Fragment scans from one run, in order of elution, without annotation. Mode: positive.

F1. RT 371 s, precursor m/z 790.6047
No. | m/z | I(rel)
1 | 732.553 | 100
2 | 184.074 | 21
3 | 369.351 | 9
4 | 404.390 | 3

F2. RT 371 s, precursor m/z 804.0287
No. | m/z | I(rel)
1 | 783.572 | 100
2 | 184.073 | 94
3 | 782.566 | 78
4 | 784.571 | 46
5 | 745.477 | 13
6 | 621.485 | 12
7 | 185.078 | 11
8 | 745.566 | 3
9 | 125.000 | 2

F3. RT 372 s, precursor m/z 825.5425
No. | m/z | I(rel)
1 | 825.543 | 100
2 | 806.562 | 24
3 | 550.330 | 13
4 | 478.333 | 11
5 | 184.072 | 9
6 | 623.501 | 6
7 | 697.426 | 4
8 | 767.596 | 4
9 | 808.589 | 3
10 | 807.562 | 3
11 | 822.910 | 2
12 | 767.577 | 2
13 | 640.270 | 2
14 | 807.596 | 1

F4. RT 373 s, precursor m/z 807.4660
No. | m/z | I(rel)
1 | 184.074 | 100
2 | 185.077 | 32
3 | 804.979 | 12
4 | 125.000 | 5
5 | 86.098 | 3

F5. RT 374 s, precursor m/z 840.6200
No. | m/z | I(rel)
1 | 782.566 | 100
2 | 184.074 | 13
3 | 840.618 | 13

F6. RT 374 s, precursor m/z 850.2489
No. | m/z | I(rel)
1 | 850.247 | 100
2 | 355.069 | 45
3 | 371.100 | 36
4 | 445.119 | 19
5 | 429.090 | 17
6 | 341.020 | 14
7 | 281.051 | 13
8 | 782.584 | 10
9 | 815.207 | 10
10 | 577.122 | 6
11 | 815.234 | 4
12 | 266.997 | 4
13 | 223.064 | 4
14 | 782.510 | 4

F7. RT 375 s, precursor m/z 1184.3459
No. | m/z | I(rel)
1 | 804.546 | 100
2 | 782.567 | 54
3 | 805.549 | 11
4 | 745.480 | 8
5 | 783.576 | 7
6 | 184.073 | 5
7 | 621.488 | 4
8 | 828.550 | 3
9 | 758.566 | 2

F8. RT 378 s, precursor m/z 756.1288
No. | m/z | I(rel)
1 | 184.074 | 100
2 | 125.000 | 6
3 | 429.413 | 2

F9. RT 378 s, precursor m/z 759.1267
No. | m/z | I(rel)
1 | 184.073 | 100
2 | 185.076 | 17
3 | 125.001 | 10
4 | 757.141 | 6
5 | 184.963 | 5
6 | 86.098 | 5
7 | 756.135 | 4
8 | 496.339 | 4
9 | 184.851 | 3
10 | 166.063 | 2

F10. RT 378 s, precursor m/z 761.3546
No. | m/z | I(rel)
1 | 184.074 | 100
2 | 185.076 | 46
3 | 186.078 | 32
4 | 759.141 | 6
5 | 187.080 | 4
6 | 124.999 | 3

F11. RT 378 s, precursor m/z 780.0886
No. | m/z | I(rel)
1 | 759.571 | 100
2 | 758.566 | 73
3 | 760.572 | 57
4 | 184.073 | 56
5 | 185.076 | 9
6 | 721.472 | 8
7 | 597.487 | 7
8 | 761.574 | 2

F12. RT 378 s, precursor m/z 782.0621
No. | m/z | I(rel)
1 | 184.074 | 100
2 | 780.063 | 15
3 | 125.000 | 7
4 | 496.339 | 5
5 | 86.098 | 3
6 | 780.551 | 3
7 | 526.328 | 3
8 | 184.962 | 3
9 | 758.571 | 2

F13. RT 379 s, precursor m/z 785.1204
No. | m/z | I(rel)
1 | 184.074 | 100
2 | 185.076 | 31
3 | 186.078 | 15
4 | 125.000 | 4

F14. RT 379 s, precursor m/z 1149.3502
No. | m/z | I(rel)
1 | 758.567 | 100
2 | 782.566 | 55
3 | 759.567 | 19
4 | 184.073 | 9
5 | 780.550 | 8
6 | 781.554 | 8
7 | 783.567 | 7
8 | 1149.333 | 4

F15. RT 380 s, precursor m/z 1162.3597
No. | m/z | I(rel)
1 | 758.565 | 100
2 | 808.578 | 46
3 | 782.566 | 37
4 | 783.567 | 36
5 | 759.567 | 27
6 | 784.572 | 12
7 | 184.073 | 10
8 | 760.570 | 7
9 | 809.582 | 5
10 | 781.550 | 2

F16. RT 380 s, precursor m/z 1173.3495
No. | m/z | I(rel)
1 | 782.568 | 100
2 | 780.553 | 89
3 | 758.567 | 88
4 | 830.570 | 46
5 | 1173.342 | 33
6 | 804.545 | 27
7 | 805.552 | 24
8 | 783.568 | 20
9 | 806.562 | 20
10 | 759.571 | 19
11 | 808.591 | 19
12 | 184.072 | 15
13 | 781.544 | 15
14 | 781.570 | 12

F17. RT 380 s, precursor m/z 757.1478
No. | m/z | I(rel)
1 | 184.074 | 100
2 | 185.076 | 7
3 | 124.998 | 4
4 | 86.099 | 3
5 | 186.073 | 2
6 | 184.942 | 2

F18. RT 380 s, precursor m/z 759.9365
No. | m/z | I(rel)
1 | 184.073 | 100
2 | 185.076 | 37
3 | 757.141 | 11
4 | 125.000 | 11
5 | 184.963 | 5
6 | 86.098 | 4
7 | 497.342 | 4
8 | 184.850 | 3
9 | 496.337 | 2
10 | 186.078 | 2
11 | 576.505 | 2

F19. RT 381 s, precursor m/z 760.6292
No. | m/z | I(rel)
1 | 184.074 | 100
2 | 185.076 | 57
3 | 186.078 | 34
4 | 758.136 | 16
5 | 125.000 | 8
6 | 86.098 | 3
7 | 497.341 | 3
8 | 184.962 | 3
9 | 498.344 | 3

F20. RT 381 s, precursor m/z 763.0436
No. | m/z | I(rel)
1 | 184.073 | 100
2 | 185.076 | 58
3 | 186.078 | 57
4 | 760.574 | 32
5 | 187.081 | 16
6 | 125.001 | 6
7 | 188.081 | 4
8 | 760.164 | 4
9 | 759.589 | 4

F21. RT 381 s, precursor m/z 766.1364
No. | m/z | I(rel)
1 | 580.536 | 100
2 | 625.507 | 98
3 | 624.509 | 73
4 | 581.543 | 63
5 | 579.533 | 38
6 | 184.073 | 32
7 | 623.506 | 18
8 | 758.568 | 8
9 | 732.561 | 7
10 | 749.524 | 4
11 | 748.555 | 3
12 | 253.254 | 2
13 | 240.244 | 2

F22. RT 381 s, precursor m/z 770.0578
No. | m/z | I(rel)
1 | 580.537 | 100
2 | 581.540 | 37
3 | 758.562 | 20
4 | 579.533 | 16
5 | 759.571 | 15
6 | 184.073 | 8
7 | 752.549 | 6
8 | 721.471 | 3
9 | 753.551 | 3
10 | 597.487 | 3
11 | 722.473 | 2

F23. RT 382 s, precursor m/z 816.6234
No. | m/z | I(rel)
1 | 758.565 | 100
2 | 184.073 | 16
3 | 816.617 | 15
4 | 808.578 | 5

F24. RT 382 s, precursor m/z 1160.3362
No. | m/z | I(rel)
1 | 780.552 | 100
2 | 758.569 | 88
3 | 804.540 | 61
4 | 1160.340 | 42
5 | 782.562 | 34
6 | 781.550 | 24
7 | 184.076 | 10
8 | 721.496 | 9
9 | 759.558 | 6
10 | 743.629 | 5
11 | 597.490 | 5
12 | 759.622 | 5
13 | 745.462 | 4
14 | 783.565 | 4

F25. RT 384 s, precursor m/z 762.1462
No. | m/z | I(rel)
1 | 184.073 | 100
2 | 185.075 | 44
3 | 186.078 | 33
4 | 187.081 | 6
5 | 759.576 | 5
6 | 758.572 | 3
7 | 125.000 | 3
8 | 600.557 | 3
9 | 747.575 | 2
10 | 621.485 | 2

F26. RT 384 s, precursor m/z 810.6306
No. | m/z | I(rel)
1 | 184.074 | 100
2 | 185.076 | 44
3 | 186.078 | 18
4 | 807.990 | 13
5 | 125.000 | 5

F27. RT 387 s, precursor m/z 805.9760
No. | m/z | I(rel)
1 | 785.584 | 100
2 | 184.073 | 94
3 | 784.581 | 69
4 | 747.497 | 47
5 | 786.583 | 32
6 | 747.562 | 28
7 | 623.497 | 23
8 | 601.524 | 5
9 | 185.077 | 4
10 | 622.488 | 4
11 | 579.527 | 3
12 | 780.550 | 3
13 | 746.487 | 3
14 | 783.566 | 3

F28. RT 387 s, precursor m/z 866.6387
No. | m/z | I(rel)
1 | 808.583 | 100
2 | 866.636 | 15
3 | 184.073 | 11

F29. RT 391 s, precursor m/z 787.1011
No. | m/z | I(rel)
1 | 184.074 | 100
2 | 185.077 | 34
3 | 186.079 | 16
4 | 772.582 | 6
5 | 784.585 | 6
6 | 125.001 | 4
7 | 784.070 | 3

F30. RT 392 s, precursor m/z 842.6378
No. | m/z | I(rel)
1 | 784.583 | 100
2 | 842.636 | 14
3 | 184.075 | 13

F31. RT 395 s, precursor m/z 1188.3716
No. | m/z | I(rel)
1 | 784.583 | 100
2 | 808.580 | 50
3 | 1188.357 | 45
4 | 766.570 | 37
5 | 785.587 | 31
6 | 767.573 | 18
7 | 807.558 | 15
8 | 184.072 | 14
9 | 809.581 | 14
10 | 810.596 | 11
11 | 772.580 | 8
12 | 806.574 | 7
13 | 792.592 | 7
14 | 768.574 | 7

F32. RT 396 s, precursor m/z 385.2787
No. | m/z | I(rel)
1 | 385.278 | 100
2 | 376.275 | 40
3 | 162.947 | 30
4 | 264.274 | 17
5 | 368.397 | 15
6 | 118.923 | 6
7 | 86.095 | 4
8 | 222.021 | 4
9 | 104.106 | 4
10 | 376.307 | 2
11 | 236.229 | 1
12 | 82.065 | 1

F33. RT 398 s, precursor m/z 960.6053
No. | m/z | I(rel)
1 | 766.576 | 100
2 | 960.604 | 25
3 | 184.073 | 10

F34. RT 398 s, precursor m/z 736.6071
No. | m/z | I(rel)
1 | 184.074 | 100
2 | 185.077 | 38
3 | 186.078 | 17
4 | 734.210 | 5
5 | 125.000 | 3

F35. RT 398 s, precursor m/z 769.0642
No. | m/z | I(rel)
1 | 184.074 | 100
2 | 185.076 | 8
3 | 125.000 | 4
4 | 766.127 | 2

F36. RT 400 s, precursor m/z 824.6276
No. | m/z | I(rel)
1 | 766.572 | 100
2 | 184.073 | 25
3 | 185.076 | 2

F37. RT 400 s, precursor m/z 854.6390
No. | m/z | I(rel)
1 | 796.582 | 100
2 | 854.633 | 31
3 | 184.073 | 12

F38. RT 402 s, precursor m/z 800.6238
No. | m/z | I(rel)
1 | 742.574 | 100
2 | 184.073 | 60
3 | 185.076 | 10
4 | 760.582 | 5
5 | 768.589 | 5
6 | 186.077 | 4
7 | 741.458 | 4
8 | 741.487 | 2
9 | 790.584 | 2

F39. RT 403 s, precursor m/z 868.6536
No. | m/z | I(rel)
1 | 810.601 | 100
2 | 868.653 | 18
3 | 184.073 | 11

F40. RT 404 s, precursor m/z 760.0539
No. | m/z | I(rel)
1 | 184.074 | 100
2 | 758.148 | 17
3 | 125.001 | 11
4 | 184.964 | 9
5 | 496.340 | 8
6 | 184.851 | 7
7 | 185.071 | 6
8 | 86.098 | 4
9 | 185.170 | 4
10 | 504.343 | 3
11 | 577.518 | 3
12 | 478.328 | 3
13 | 166.063 | 2

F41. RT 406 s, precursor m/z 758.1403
No. | m/z | I(rel)
1 | 184.073 | 100
2 | 185.076 | 6
3 | 125.000 | 3

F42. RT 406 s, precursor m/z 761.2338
No. | m/z | I(rel)
1 | 184.073 | 100
2 | 185.075 | 24
3 | 759.149 | 10
4 | 125.000 | 9
5 | 184.962 | 6
6 | 86.098 | 4
7 | 496.339 | 3
8 | 497.341 | 2

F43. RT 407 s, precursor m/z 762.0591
No. | m/z | I(rel)
1 | 184.073 | 100
2 | 185.076 | 28
3 | 125.000 | 6
4 | 759.149 | 4
5 | 186.077 | 3
6 | 86.098 | 3

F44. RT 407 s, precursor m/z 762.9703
No. | m/z | I(rel)
1 | 184.073 | 100
2 | 185.076 | 40
3 | 186.078 | 17
4 | 125.000 | 5
5 | 760.150 | 5
6 | 86.098 | 2

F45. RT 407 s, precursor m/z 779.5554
No. | m/z | I(rel)
1 | 779.559 | 100
2 | 504.341 | 10
3 | 720.525 | 10
4 | 478.327 | 8
5 | 596.537 | 5
6 | 760.590 | 5
7 | 577.522 | 4
8 | 184.072 | 4
9 | 739.473 | 3
10 | 651.437 | 3
11 | 761.598 | 2
12 | 638.532 | 2
13 | 666.273 | 1
14 | 638.566 | 1

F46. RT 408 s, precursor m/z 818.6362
No. | m/z | I(rel)
1 | 760.583 | 100
2 | 184.073 | 19

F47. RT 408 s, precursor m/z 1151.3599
No. | m/z | I(rel)
1 | 782.560 | 100
2 | 760.584 | 80
3 | 1151.368 | 27
4 | 761.582 | 12
5 | 783.561 | 12
6 | 184.072 | 8
7 | 723.489 | 4
8 | 723.512 | 3
9 | 755.594 | 2
10 | 599.494 | 2

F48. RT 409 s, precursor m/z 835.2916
No. | m/z | I(rel)
1 | 184.074 | 100
2 | 185.076 | 27
3 | 832.924 | 13
4 | 125.000 | 6
5 | 86.098 | 3
6 | 524.369 | 2

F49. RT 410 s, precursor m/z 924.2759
No. | m/z | I(rel)
1 | 355.071 | 100
2 | 371.098 | 96
3 | 429.086 | 72
4 | 445.120 | 35
5 | 889.238 | 33
6 | 281.054 | 23
7 | 341.015 | 20
8 | 810.586 | 14
9 | 889.199 | 13
10 | 811.613 | 13
11 | 267.006 | 13
12 | 837.611 | 9
13 | 864.555 | 8
14 | 223.060 | 7

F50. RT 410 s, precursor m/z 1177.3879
No. | m/z | I(rel)
1 | 760.585 | 100
2 | 810.594 | 62
3 | 786.605 | 44
4 | 783.577 | 39
5 | 811.594 | 26
6 | 782.580 | 23
7 | 184.075 | 22
8 | 834.604 | 21
9 | 810.629 | 20
10 | 833.570 | 19
11 | 761.601 | 19
12 | 761.571 | 15
13 | 808.591 | 14
14 | 794.617 | 12

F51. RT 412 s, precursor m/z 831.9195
No. | m/z | I(rel)
1 | 810.600 | 100
2 | 811.602 | 97
3 | 184.073 | 41
4 | 812.605 | 15
5 | 773.497 | 12
6 | 649.507 | 11
7 | 185.076 | 5
8 | 648.578 | 5
9 | 772.559 | 4
10 | 627.522 | 2

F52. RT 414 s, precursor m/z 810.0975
No. | m/z | I(rel)
1 | 184.073 | 100
2 | 807.999 | 19
3 | 125.000 | 9
4 | 184.963 | 8
5 | 524.367 | 7
6 | 86.098 | 4
7 | 526.327 | 4
8 | 808.578 | 3
9 | 185.169 | 3
10 | 184.850 | 2
11 | 786.597 | 2
12 | 185.071 | 2
13 | 506.358 | 2
14 | 787.597 | 2

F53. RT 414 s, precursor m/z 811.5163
No. | m/z | I(rel)
1 | 184.073 | 100
2 | 185.076 | 34
3 | 809.001 | 20
4 | 125.000 | 10
5 | 184.963 | 7
6 | 525.370 | 5
7 | 86.098 | 4
8 | 524.368 | 4
9 | 184.850 | 4
10 | 527.329 | 2
11 | 628.536 | 2

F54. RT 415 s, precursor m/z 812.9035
No. | m/z | I(rel)
1 | 184.074 | 100
2 | 185.076 | 49
3 | 186.078 | 23
4 | 809.999 | 13
5 | 125.000 | 6
6 | 86.098 | 3
7 | 526.375 | 2

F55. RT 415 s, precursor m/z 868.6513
No. | m/z | I(rel)
1 | 810.599 | 100
2 | 868.650 | 16
3 | 184.073 | 12

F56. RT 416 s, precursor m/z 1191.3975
No. | m/z | I(rel)
1 | 786.600 | 100
2 | 810.600 | 52
3 | 787.599 | 16
4 | 184.073 | 8
5 | 811.605 | 7
6 | 809.587 | 6
7 | 808.585 | 6
8 | 1191.394 | 4

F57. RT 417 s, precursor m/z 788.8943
No. | m/z | I(rel)
1 | 184.074 | 100
2 | 185.076 | 54
3 | 186.078 | 30
4 | 786.080 | 15
5 | 125.000 | 8
6 | 86.098 | 3
7 | 525.373 | 3
8 | 526.378 | 2

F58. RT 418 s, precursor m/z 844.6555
No. | m/z | I(rel)
1 | 786.599 | 100
2 | 844.652 | 15
3 | 184.074 | 13

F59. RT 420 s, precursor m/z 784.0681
No. | m/z | I(rel)
1 | 184.073 | 100
2 | 185.076 | 6
3 | 124.999 | 3

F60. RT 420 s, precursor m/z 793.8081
No. | m/z | I(rel)
1 | 652.535 | 100
2 | 184.073 | 21
3 | 734.541 | 6
4 | 651.537 | 5
5 | 786.606 | 5
6 | 760.573 | 3
7 | 782.585 | 3
8 | 610.546 | 3
9 | 783.572 | 3
10 | 787.603 | 3
11 | 608.572 | 2

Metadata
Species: Homo sapiens
Sample: material: fasted plasma; clinical group: bipolar disorder (type I); method: positive mode QTOF
Title: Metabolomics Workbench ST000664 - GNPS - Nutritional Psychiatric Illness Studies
